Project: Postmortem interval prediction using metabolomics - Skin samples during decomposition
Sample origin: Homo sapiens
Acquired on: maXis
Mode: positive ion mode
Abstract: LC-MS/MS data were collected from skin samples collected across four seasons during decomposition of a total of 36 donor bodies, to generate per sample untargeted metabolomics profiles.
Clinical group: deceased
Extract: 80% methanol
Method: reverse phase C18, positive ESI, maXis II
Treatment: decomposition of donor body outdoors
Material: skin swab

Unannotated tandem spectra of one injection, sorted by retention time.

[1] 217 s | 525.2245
105.033;4.6 149.060;100.0 150.069;8.9 177.019;4.7 267.146;4.4 277.192;6.1 281.168;4.3 299.131;4.7 315.070;4.6 315.123;9.1 316.125;8.2 337.099;20.5 523.205;6.6 523.249;4.7

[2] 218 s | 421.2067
98.951;8.4 98.985;100.0 116.997;13.2 149.057;10.4 152.993;6.8 163.151;6.4 177.109;7.2 183.099;6.4 205.089;7.1 211.105;32.1 212.109;9.4 235.103;6.7 305.165;7.9 419.222;9.6

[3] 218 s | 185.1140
93.025;3.2 96.024;13.8 127.082;13.5 163.110;27.9 164.115;13.3 167.081;9.8 177.959;17.8 181.091;17.2 181.120;11.7 182.127;7.4 185.113;100.0

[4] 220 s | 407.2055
119.084;8.4 179.082;5.3 183.102;8.2 195.103;5.2 223.134;7.6 235.098;5.5 235.128;5.5 251.125;14.3 251.152;4.8 252.127;10.6 277.120;4.9 291.141;4.8 405.188;19.8 407.205;100.0

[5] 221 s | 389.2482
125.099;7.9 177.041;6.6 203.094;10.4 227.124;13.2 245.135;8.1 248.083;9.8 285.062;10.5 319.098;6.4 337.104;15.3 351.115;8.8 369.138;6.6 387.211;7.9 387.254;9.3 389.250;100.0

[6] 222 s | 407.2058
157.104;29.6 165.092;26.5 181.088;50.7 201.098;35.0 201.125;35.4 223.122;29.6 233.081;76.7 251.131;100.0 286.141;26.9 303.090;28.7 307.113;30.0 405.159;44.8 405.195;86.6 405.224;69.1

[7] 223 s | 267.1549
138.091;6.3 189.131;7.5 203.151;6.3 209.117;6.3 209.161;17.1 213.127;7.7 215.021;5.5 223.134;5.8 249.084;5.9 249.178;6.1 251.136;8.9 265.108;5.7 265.246;6.4 267.158;100.0

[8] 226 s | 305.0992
97.105;9.1 135.035;9.6 139.031;19.3 161.073;8.9 179.007;15.0 187.133;11.4 251.208;9.4 255.089;13.1 264.142;10.0 269.140;9.1 285.060;9.1 303.098;9.6 303.161;26.2 305.100;100.0

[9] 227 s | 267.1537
97.015;9.7 105.074;11.7 119.093;9.3 156.090;9.1 163.098;9.1 190.130;9.7 212.055;9.7 215.052;7.7 220.130;10.3 248.139;10.0 249.144;9.4 250.143;10.8 251.204;8.1 267.154;100.0

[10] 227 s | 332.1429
116.069;9.5 135.112;10.6 149.059;100.0 150.075;12.1 151.061;11.6 163.068;9.7 170.094;10.4 181.054;10.4 210.055;15.3 277.180;11.6 295.174;10.6 297.087;12.1 313.167;11.4 322.124;9.7

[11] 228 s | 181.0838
99.044;97.2 163.133;90.2 165.085;100.0

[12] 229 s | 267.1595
131.069;14.2 153.014;16.5 165.127;11.0 186.064;12.3 191.082;11.6 197.010;10.6 206.090;12.3 215.162;16.3 231.127;15.9 231.150;11.6 251.164;12.9 265.040;15.4 265.245;16.5 267.156;100.0

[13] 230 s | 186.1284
95.914;3.8 97.043;19.0 97.058;21.1 111.103;19.4 125.053;12.1 139.091;17.0 163.114;100.0 169.087;13.2 169.122;6.2 181.133;20.4

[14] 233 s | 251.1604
126.100;8.9 147.123;11.8 191.087;6.4 206.151;4.6 216.121;4.5 233.120;6.0 251.163;100.0

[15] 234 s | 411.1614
149.100;6.4 183.144;4.2 191.081;4.5 199.095;4.9 200.145;5.1 231.134;4.9 254.131;5.9 291.118;16.7 345.239;4.1 351.057;5.1 351.138;7.0 409.228;10.7 409.259;12.2 411.160;100.0

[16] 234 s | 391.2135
125.073;7.0 149.104;6.6 171.144;6.7 183.096;6.6 214.119;7.1 217.142;9.7 233.060;8.4 245.149;12.5 269.143;16.5 355.203;6.2 373.212;28.6 374.203;11.6 389.194;35.2 391.212;100.0

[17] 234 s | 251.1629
109.106;14.3 133.074;14.0 133.107;24.4 173.045;12.3 197.011;10.4 209.088;16.5 211.073;12.3 211.131;12.3 212.025;13.4 217.138;10.1 233.142;14.6 233.192;10.6 235.213;27.7 251.166;100.0

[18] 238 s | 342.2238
105.035;3.5 159.116;0.7 163.037;1.2 163.076;22.2 164.076;1.4 181.046;0.5 181.091;0.5 209.084;0.5 327.173;0.7 342.224;100.0

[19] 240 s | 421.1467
129.072;6.8 163.073;7.2 185.127;5.2 233.083;7.3 259.145;4.6 261.091;12.6 261.115;16.8 280.094;5.5 309.065;5.2 402.235;5.1 414.712;4.9 419.219;13.9 419.245;17.7 421.144;100.0

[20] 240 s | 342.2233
105.036;14.6 119.077;3.2 121.094;3.8 125.097;2.6 133.107;2.7 163.077;100.0 164.078;5.5 183.138;2.6 209.138;2.9 225.147;2.6 237.072;3.4 251.106;3.4 323.239;3.6 342.224;39.7

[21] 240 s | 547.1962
179.070;19.4 239.106;19.6 261.109;90.2 262.085;22.3 306.167;19.8 307.143;26.0 309.166;18.6 309.208;21.3 337.056;22.8 337.105;100.0 338.063;18.1 338.115;22.1 361.122;17.2 527.260;17.7

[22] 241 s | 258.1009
105.035;75.5 106.040;17.2 160.986;16.7 163.077;71.8 164.076;39.3 165.082;21.7 191.057;23.8 197.007;39.2 209.069;12.5 215.021;85.0 233.024;13.7 240.124;29.4 249.102;16.0 258.101;100.0

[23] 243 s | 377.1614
99.080;15.4 105.036;38.8 149.058;14.1 160.995;33.1 163.082;25.1 170.147;25.0 197.008;34.1 245.104;14.1 258.101;100.0 277.062;15.6 295.090;17.0 313.097;22.6 375.178;25.3 377.159;16.0

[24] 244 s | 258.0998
117.089;22.7 136.037;14.4 160.992;20.0 163.052;17.8 163.074;22.5 164.076;29.4 178.998;30.4 191.053;20.4 197.009;52.8 209.067;16.8 215.022;83.4 239.125;37.8 240.131;35.9 258.099;100.0

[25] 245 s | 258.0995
105.031;22.3 117.092;32.3 145.105;15.7 160.973;17.3 160.991;40.3 163.074;78.2 164.079;31.8 179.002;53.5 191.058;34.5 197.011;44.8 215.021;76.5 237.037;15.7 240.128;17.0 258.101;100.0

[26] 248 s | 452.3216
163.069;5.9 165.079;5.6 170.115;8.3 170.153;100.0 171.160;20.4 208.141;5.6 225.126;7.2 227.124;6.7 261.108;6.0 307.194;6.5 326.222;7.5 333.171;7.2 433.233;7.4 450.219;8.6

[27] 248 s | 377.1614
123.077;61.7 149.054;100.0 150.071;77.7 158.949;52.1 164.085;73.4 181.116;69.1 195.121;71.3 211.130;73.4 258.106;71.3 294.181;64.9 301.194;72.4 311.186;61.7 369.176;55.3 375.212;92.6

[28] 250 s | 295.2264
99.081;30.7 113.101;29.6 115.081;27.0 125.094;26.6 129.066;29.6 163.112;52.1 171.096;25.1 189.115;37.1 215.022;33.3 215.091;32.2 255.210;25.1 259.204;67.8 277.212;100.0 278.220;27.3

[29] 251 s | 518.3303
168.097;35.0 177.109;39.8 191.037;33.6 212.130;29.6 247.119;35.0 261.111;93.8 267.143;100.0 275.075;38.9 276.098;32.3 277.091;35.4 281.146;70.8 327.129;29.6 359.084;35.0 394.224;32.3

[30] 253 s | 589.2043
121.096;5.1 170.155;4.5 261.109;21.6 275.089;64.8 335.157;9.2 337.100;100.0 338.108;17.4 349.196;9.2 351.204;4.1 353.168;4.4 353.204;5.3 354.202;4.1 364.136;4.0 587.176;4.6

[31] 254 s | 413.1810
115.032;27.9 149.059;100.0 150.064;26.5 159.068;20.7 175.109;44.4 193.082;40.8 194.087;21.8 203.083;58.0 211.100;14.8 247.105;28.2 295.151;16.4 307.119;55.4 351.145;21.4 411.220;24.7

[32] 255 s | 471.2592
143.080;4.7 143.105;17.6 144.113;8.1 177.112;4.5 233.079;29.2 234.078;6.9 259.017;4.4 259.093;83.0 260.092;17.2 261.109;100.0 262.111;17.7 263.117;4.8 469.318;7.9 471.254;77.1

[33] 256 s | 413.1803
125.095;37.5 149.034;29.5 149.062;41.0 163.107;24.7 171.084;26.7 189.099;34.7 203.087;42.0 227.121;33.7 259.095;100.0 261.096;58.7 395.207;41.7 395.248;26.0 397.218;46.9 411.187;26.0

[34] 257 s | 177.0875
159.116;6.7 177.088;100.0

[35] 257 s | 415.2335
107.086;9.5 119.089;10.3 125.093;11.9 149.045;9.6 175.104;13.2 189.113;20.9 227.126;16.8 235.143;10.4 259.089;24.6 261.109;39.3 371.252;10.0 397.213;10.0 413.210;9.4 415.235;100.0

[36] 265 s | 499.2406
259.090;3.0 261.048;5.3 261.112;100.0 262.074;4.2 262.118;18.6 263.119;2.7 497.196;11.4

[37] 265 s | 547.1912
99.043;4.9 233.075;20.2 261.099;5.0 261.121;4.0 307.137;6.2 309.181;3.2 309.215;3.6 311.157;3.6 336.994;5.3 337.102;100.0 338.105;18.5 339.116;6.6 351.186;4.3 545.272;3.9

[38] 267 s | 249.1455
124.097;9.6 177.049;15.4 185.110;12.5 197.981;3.1 249.144;100.0

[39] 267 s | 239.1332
85.103;2.2 98.984;100.0 105.032;18.1 116.993;4.7 117.093;7.4 163.075;87.7 164.041;3.2 164.080;10.7 235.049;2.1 239.132;7.5

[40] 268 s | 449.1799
105.035;4.7 149.062;5.0 169.165;3.5 211.071;4.4 211.098;3.1 233.083;3.5 234.072;3.9 252.100;3.9 261.073;4.1 310.135;3.6 333.075;4.5 447.208;8.3 447.267;9.0 449.176;100.0

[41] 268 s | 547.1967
233.077;15.9 234.079;3.8 261.105;2.9 261.119;3.2 307.120;3.0 307.155;7.1 316.971;2.6 335.182;5.3 337.102;100.0 338.073;3.9 338.110;16.5 339.122;4.3 545.267;3.4 545.307;2.7

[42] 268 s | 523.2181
143.091;5.5 183.100;4.3 262.116;5.8 283.133;5.3 337.107;5.5 365.131;4.5 403.181;6.9 463.193;23.2 464.182;5.5 464.197;6.1 520.300;5.3 521.232;5.0 521.276;7.8 523.219;100.0

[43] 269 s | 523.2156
201.129;7.9 247.938;5.5 261.117;14.1 283.135;8.8 307.153;5.3 337.101;14.0 403.135;7.0 463.196;22.9 464.201;10.9 520.213;5.2 520.293;6.3 521.277;10.1 521.310;15.6 523.213;100.0

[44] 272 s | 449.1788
125.089;3.0 149.053;2.7 191.083;3.9 213.088;2.9 229.061;7.5 234.073;2.9 261.108;4.2 291.168;4.0 296.099;3.0 327.150;3.0 333.099;7.1 447.186;4.7 447.240;7.4 449.176;100.0

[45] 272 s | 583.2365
163.083;5.0 201.123;7.0 267.160;18.1 283.136;6.1 337.111;5.7 338.087;5.0 343.160;6.9 403.172;7.8 463.186;14.7 464.276;5.9 523.211;26.1 524.223;12.0 581.356;4.8 583.236;100.0

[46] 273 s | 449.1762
89.062;11.8 105.032;11.7 149.026;60.9 149.061;100.0 150.028;15.2 193.085;74.9 237.073;24.0 238.083;12.1 241.141;12.0 341.101;30.4 342.112;12.2 429.252;22.1 430.264;14.4 449.178;95.0

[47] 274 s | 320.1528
109.066;9.9 143.099;14.2 165.125;18.5 175.929;17.4 197.096;11.6 197.114;45.5 207.070;18.0 223.101;13.0 261.100;12.2 273.180;10.1 274.223;11.9 301.113;13.9 318.223;44.9 320.154;100.0

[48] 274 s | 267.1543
119.081;8.7 121.026;8.4 125.098;10.0 140.120;9.2 147.103;12.1 179.003;9.6 191.112;17.5 205.092;9.0 215.009;12.7 218.092;8.0 226.067;10.0 251.200;20.7 265.148;13.0 267.156;100.0

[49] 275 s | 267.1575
111.039;5.7 111.080;7.3 125.069;5.8 135.085;7.6 185.114;10.7 224.177;5.9 233.046;6.4 249.142;7.5 249.177;5.7 251.164;7.4 251.210;8.1 264.110;6.4 265.138;7.3 267.155;100.0

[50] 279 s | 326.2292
135.083;5.1 149.066;6.1 155.111;5.6 173.998;5.0 177.083;6.3 177.122;4.6 197.106;6.2 205.115;5.1 268.225;5.6 291.195;5.6 307.185;5.6 309.210;6.8 324.263;5.0 326.228;100.0

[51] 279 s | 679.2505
165.071;3.3 305.168;3.6 335.168;5.2 335.221;6.4 337.060;8.2 337.105;48.5 338.104;19.3 353.099;8.5 365.043;6.5 365.133;100.0 365.203;3.3 366.133;16.0 367.164;4.1 676.400;3.6

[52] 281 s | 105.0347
105.035;100.0 105.072;11.2 105.289;2.4 105.308;3.1

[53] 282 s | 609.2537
227.139;12.2 261.103;8.4 265.133;5.0 309.207;4.2 310.146;4.9 337.106;6.6 347.178;4.3 429.191;7.4 489.198;9.1 549.218;8.6 549.249;8.9 550.235;7.0 607.322;8.6 609.248;100.0

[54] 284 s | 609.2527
227.145;9.4 267.155;19.2 293.170;11.0 311.216;6.7 337.102;8.0 338.100;7.1 365.133;15.7 429.172;7.2 453.223;6.8 489.196;8.5 549.236;19.7 550.240;14.1 607.321;18.1 609.252;100.0

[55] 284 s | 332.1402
105.034;6.2 149.063;100.0 150.041;6.8 150.060;12.6 165.055;46.6 189.103;9.9 271.087;6.3 275.130;8.2 286.092;6.2 295.212;7.2 315.134;11.3 316.086;6.0 316.168;5.4 330.231;8.2

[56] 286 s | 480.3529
101.062;2.8 198.184;100.0 199.190;8.8 233.083;2.4 241.176;6.4 267.165;2.8 445.326;2.0 480.355;40.1

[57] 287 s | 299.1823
93.059;1.4 95.090;1.3 98.103;1.5 177.153;1.3 187.149;1.6 239.244;1.9 257.199;1.5 257.252;1.5 271.078;1.3 279.191;1.6 279.235;2.3 280.238;1.5 297.682;1.5 299.183;100.0

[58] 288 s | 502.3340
193.090;5.5 233.068;12.8 261.111;44.4 262.112;9.3 269.137;5.7 293.179;7.0 337.108;9.4 375.198;4.7 395.125;4.4 441.188;4.4 483.251;4.8 499.266;4.9 500.302;9.3 502.332;100.0

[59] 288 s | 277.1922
95.077;22.8 105.034;17.0 107.029;18.5 125.098;16.3 165.076;17.8 171.141;100.0 172.143;15.6 183.119;16.3 191.106;12.7 214.165;19.6 215.024;29.0 223.148;18.1 258.164;18.1 275.232;16.7

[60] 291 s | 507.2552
167.106;4.3 178.096;3.7 223.098;4.8 259.085;5.0 261.107;100.0 262.116;21.5 263.161;5.0 269.136;14.9 298.132;3.9 301.115;3.6 501.165;3.6 505.232;4.2 505.271;9.5 507.259;3.9

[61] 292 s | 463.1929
223.094;6.2 233.071;10.4 241.201;3.8 243.085;8.0 261.075;3.5 279.189;4.0 299.096;3.9 301.174;3.8 303.238;3.9 341.115;3.8 341.154;5.1 461.247;7.3 461.279;4.2 463.194;100.0

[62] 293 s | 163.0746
105.031;16.7 107.053;4.2 107.074;4.7 163.073;100.0

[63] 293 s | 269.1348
95.084;7.5 98.965;5.3 105.039;10.7 109.103;4.8 164.082;5.6 165.058;5.1 172.142;5.6 175.120;7.2 184.146;6.9 233.191;5.6 251.201;7.2 267.140;4.9 267.162;6.5 269.135;100.0

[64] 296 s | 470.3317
91.059;2.9 133.074;4.2 171.137;100.0 172.140;12.6 233.078;7.2 256.126;2.6 261.106;15.7 262.082;3.0 262.122;4.9 453.206;3.7 453.309;20.5 454.308;3.3 455.200;2.6 470.329;30.2

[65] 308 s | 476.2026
89.061;11.3 105.039;6.9 149.018;17.4 149.065;9.0 161.037;10.4 163.076;100.0 164.081;12.8 237.060;7.1 237.084;5.5 295.134;8.8 355.175;11.3 369.104;6.0 460.272;5.5 473.163;5.6

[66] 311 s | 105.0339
105.014;11.8 105.037;100.0 105.069;11.0

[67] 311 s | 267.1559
95.081;10.8 109.098;10.7 125.093;10.8 128.984;15.0 135.082;11.4 175.112;9.9 197.093;10.3 215.180;13.5 223.201;11.4 243.054;11.6 248.249;16.4 249.191;10.5 265.238;9.7 267.156;100.0

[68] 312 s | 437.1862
125.096;7.3 171.138;7.4 215.110;6.7 225.062;7.1 227.086;6.0 239.130;8.9 243.118;6.4 249.149;9.1 253.147;7.0 265.179;7.3 435.166;10.2 435.233;17.2 435.273;21.3 437.192;100.0

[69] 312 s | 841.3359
189.126;4.8 264.141;4.7 279.178;5.5 311.119;8.5 339.192;14.1 415.229;4.8 541.247;7.0 601.269;9.0 661.284;7.9 662.293;5.7 721.313;7.5 781.326;17.1 782.322;12.9 841.337;100.0

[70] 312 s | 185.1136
109.107;11.3 141.103;2.8 161.973;11.7 168.151;8.7 185.116;100.0

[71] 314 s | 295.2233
97.107;18.4 99.084;50.3 107.090;32.5 111.074;21.8 119.091;19.5 125.094;48.0 151.121;18.9 171.104;46.9 179.123;22.9 189.116;43.2 277.220;95.2 279.226;20.6 293.165;32.8 295.220;100.0

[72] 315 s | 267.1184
95.053;83.1 95.092;81.9 123.114;60.2 127.113;47.0 167.143;78.3 177.031;100.0 183.140;65.0 190.064;68.7 223.133;87.9 233.151;69.9 247.073;56.6 249.216;75.9 251.197;85.5 265.131;53.0

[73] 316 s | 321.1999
145.081;8.6 176.069;8.9 205.113;10.1 234.119;6.4 241.120;7.7 259.160;8.7 263.102;8.9 263.125;6.2 267.090;6.6 301.116;9.4 302.165;6.0 319.189;9.8 319.229;8.1 321.203;100.0

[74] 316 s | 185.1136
121.100;4.8 164.958;5.1 165.893;2.8 167.099;10.4 185.115;100.0

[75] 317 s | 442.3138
135.087;2.3 157.090;3.9 213.066;2.5 233.049;2.3 233.081;13.8 234.086;2.3 263.056;2.2 263.081;3.0 278.147;2.4 314.268;2.9 370.012;2.8 386.264;2.4 422.314;2.2 442.313;100.0

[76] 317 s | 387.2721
91.047;31.0 93.058;43.7 93.072;38.5 95.054;34.5 101.047;33.3 125.072;40.8 168.106;32.2 174.049;34.5 179.032;42.5 293.198;34.5 293.222;69.5 367.247;100.0 369.223;33.9 385.193;60.3

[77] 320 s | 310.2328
127.108;22.5 149.059;22.1 163.077;36.6 167.131;24.4 175.102;23.3 193.122;35.5 214.156;23.3 223.139;27.9 251.195;24.0 273.156;28.6 275.193;32.4 291.174;100.0 292.201;37.4 293.212;40.1

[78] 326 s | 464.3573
226.215;100.0 227.218;17.4 282.190;4.6 464.358;50.8

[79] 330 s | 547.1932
233.077;12.1 337.102;100.0 338.013;2.4 338.107;22.3 545.309;3.9 545.339;3.4

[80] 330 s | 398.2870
97.069;7.8 149.090;5.7 175.007;5.6 200.101;7.4 233.095;5.6 249.191;6.1 261.113;8.3 267.042;6.2 269.200;5.8 270.215;5.9 285.068;6.8 337.105;9.3 391.763;5.7 398.283;100.0

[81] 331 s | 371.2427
97.100;9.4 105.036;6.9 109.096;6.5 125.092;9.6 127.108;9.4 149.062;14.9 183.179;6.2 189.090;12.1 189.113;10.4 205.094;8.4 288.989;6.3 293.149;6.8 351.245;7.6 371.241;100.0

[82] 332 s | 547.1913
227.204;2.4 233.077;15.9 234.084;2.1 337.038;5.7 337.105;100.0 338.108;18.9 339.117;3.6 544.346;2.8 545.172;2.2

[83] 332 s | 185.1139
92.048;5.6 105.031;16.4 166.096;6.8 167.076;8.3 167.104;8.3 185.115;100.0

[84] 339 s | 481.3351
95.086;4.2 99.048;5.2 109.060;4.5 147.078;3.6 199.167;100.0 200.173;16.4 207.117;4.0 226.205;5.5 233.066;4.2 253.140;40.5 293.209;3.8 373.147;4.1 479.202;4.4 479.293;3.6

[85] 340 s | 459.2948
165.126;7.4 166.084;4.5 210.075;6.2 223.054;5.7 229.138;7.2 233.078;4.3 261.100;6.2 286.051;4.7 293.217;4.6 357.164;4.2 405.173;4.4 439.238;4.7 457.280;5.1 459.294;100.0

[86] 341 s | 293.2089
98.984;60.7 116.994;12.6 127.066;8.2 151.111;8.6 161.127;7.9 189.157;7.8 209.122;7.0 249.079;7.1 257.190;8.9 259.134;7.7 262.126;8.6 291.152;13.3 291.188;45.1 293.207;100.0

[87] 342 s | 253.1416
121.098;52.0 127.135;32.2 129.090;42.1 157.116;32.2 169.122;41.5 183.137;34.2 188.910;38.2 191.186;36.8 192.194;31.6 199.172;50.0 235.175;84.9 235.199;100.0 237.206;49.3 251.203;40.1

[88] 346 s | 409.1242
148.046;9.8 171.111;7.2 197.091;7.9 250.071;8.0 269.134;10.9 277.171;9.5 277.216;7.9 285.045;7.8 303.228;7.6 391.243;11.2 394.178;7.9 407.145;28.7 407.245;10.3 409.121;100.0

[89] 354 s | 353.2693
95.050;15.4 105.033;10.7 109.108;20.2 137.137;10.7 169.155;13.7 183.131;58.1 233.227;19.1 251.207;12.4 251.233;13.7 263.208;19.1 279.231;24.4 351.198;11.8 351.268;12.9 353.270;100.0

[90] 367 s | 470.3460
87.042;57.8 95.041;59.8 99.045;59.8 126.083;61.8 132.099;56.9 177.122;100.0 209.122;56.9 222.150;82.3 247.196;66.6 279.225;68.6 338.289;64.7 343.143;60.8 361.202;55.9 397.227;59.8

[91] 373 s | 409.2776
89.060;6.5 95.086;4.5 131.071;2.3 133.061;2.1 133.085;14.7 175.100;3.1 177.112;9.2 183.172;5.5 221.140;2.3 227.200;100.0 228.202;17.7 229.208;2.4 283.167;2.4 353.218;3.1
